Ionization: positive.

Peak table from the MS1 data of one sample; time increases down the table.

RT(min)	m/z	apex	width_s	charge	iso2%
6.44	536.228	1.4e4	3	-	-
6.44	981.582	1.3e4	2	-	-
6.44	502.517	1.2e4	2	-	-
6.44	757.902	1.2e4	2	-	-
6.44	462.515	7.3e3	2	-	-
6.44	252.643	6.8e3	3	-	-
6.44	982.572	6.7e3	1	1	-
6.44	419.254	6.6e3	3	-	-
6.44	644.260	5.2e3	8	-	-
6.44	954.510	4.9e3	2	-	-
6.44	261.630	4.7e3	3	-	-
6.44	265.253	4.3e3	5	-	-
6.44	936.504	4.3e3	3	-	-
6.44	501.275	3.9e3	2	-	-
6.44	269.616	3.8e3	3	-	-
6.45	539.278	2.0e4	3	2	-
6.45	481.930	1.5e4	2	-	-
6.45	778.925	1.3e4	2	2	-
6.45	508.754	5.6e3	3	-	-
6.45	475.420	4.1e3	3	-	-
6.45	540.275	3.3e3	3	-	-
6.45	368.351	3.2e3	6	-	-
6.45	512.316	2.7e4	3	2	-
6.45	531.289	9.0e3	3	2	-
6.45	489.778	5.7e3	4	2	-
6.45	520.538	4.1e3	2	-	-
6.46	791.966	5.7e3	3	2	-
6.46	489.773	5.5e3	5	2	-
6.46	498.784	5.3e3	3	-	-
6.46	321.209	4.8e3	5	-	-
6.46	529.794	3.8e3	3	-	-
6.46	831.444	3.4e3	3	2	-
6.46	757.919	1.3e4	3	2	-
6.46	528.362	1.1e4	6	-	-
6.46	470.786	6.1e3	2	-	-
6.46	749.931	4.2e3	1	2	-
6.46	331.128	4.1e3	4	-	-
6.46	836.496	4.1e3	4	2	-
6.46	976.562	3.2e3	3	2	-
6.47	801.999	2.9e4	3	2	-
6.47	533.842	2.0e4	3	1	-
6.47	526.888	1.6e4	3	-	-
6.47	917.592	1.5e4	3	1	15
6.47	497.250	1.3e4	3	2	-
6.47	373.871	1.1e4	4	3	-
6.47	280.959	9.3e3	3	-	-
6.47	271.650	8.7e3	3	-	-
6.47	981.602	7.9e3	3	-	-
6.47	240.099	7.6e3	5	-	-
6.47	939.565	6.4e3	3	1	31
6.47	738.945	6.0e3	2	2	-
6.47	525.573	4.8e3	1	-	-
6.47	159.947	4.2e3	5	-	-
6.47	894.484	3.6e3	3	1	-
6.47	912.498	3.3e3	3	-	-
6.47	591.332	3.2e3	4	-	-
6.47	420.284	2.5e4	3	1	-
6.47	184.073	2.3e4	4	-	-
6.47	289.651	2.2e4	3	-	-
6.47	533.340	1.7e4	3	1	-
6.47	508.285	1.1e4	3	2	-
6.47	759.969	1.1e4	3	1	-
6.47	282.652	1.1e4	4	-	-
6.47	510.286	1.0e4	2	1	-
6.47	518.774	1.0e4	4	-	-
6.47	552.316	9.7e3	4	2	-
6.47	550.315	8.8e3	3	2	-
6.47	290.640	7.6e3	5	2	-
6.47	794.013	5.1e3	3	2	-
6.47	499.527	5.1e3	2	-	-
6.47	501.294	5.0e3	3	-	-
6.47	805.000	4.5e3	4	2	-
6.47	870.485	4.3e3	2	-	-
6.47	506.789	4.0e3	4	-	-
6.47	368.544	4.0e3	4	3	-
6.47	947.698	4.0e3	2	1	-
6.47	372.345	3.9e3	4	-	-
6.47	387.195	3.8e3	5	2	-
6.48	439.793	2.6e4	3	-	-
6.48	913.528	2.2e4	3	1	14
6.48	289.654	2.1e4	4	2	-
6.48	417.235	1.8e4	4	1	-
6.48	426.731	1.7e4	3	-	-
6.48	364.261	1.3e4	4	1	-
6.48	736.915	1.2e4	3	2	-
6.48	875.586	1.1e4	2	1	-
6.48	177.957	1.0e4	7	-	-
6.48	770.958	9.6e3	3	2	-
6.48	477.778	9.2e3	4	-	-
6.48	239.636	8.5e3	3	-	-
6.48	509.283	6.5e3	4	-	-
6.48	507.282	6.2e3	3	-	-
6.48	395.254	5.2e3	4	-	-
6.48	728.926	4.9e3	3	2	-
6.48	435.225	4.1e3	2	-	-
6.48	897.560	3.7e3	2	-	-
6.48	715.894	3.7e3	4	2	-
6.48	304.625	3.6e3	5	-	-
6.48	810.443	3.6e3	3	2	-
6.48	506.780	3.6e3	3	-	-
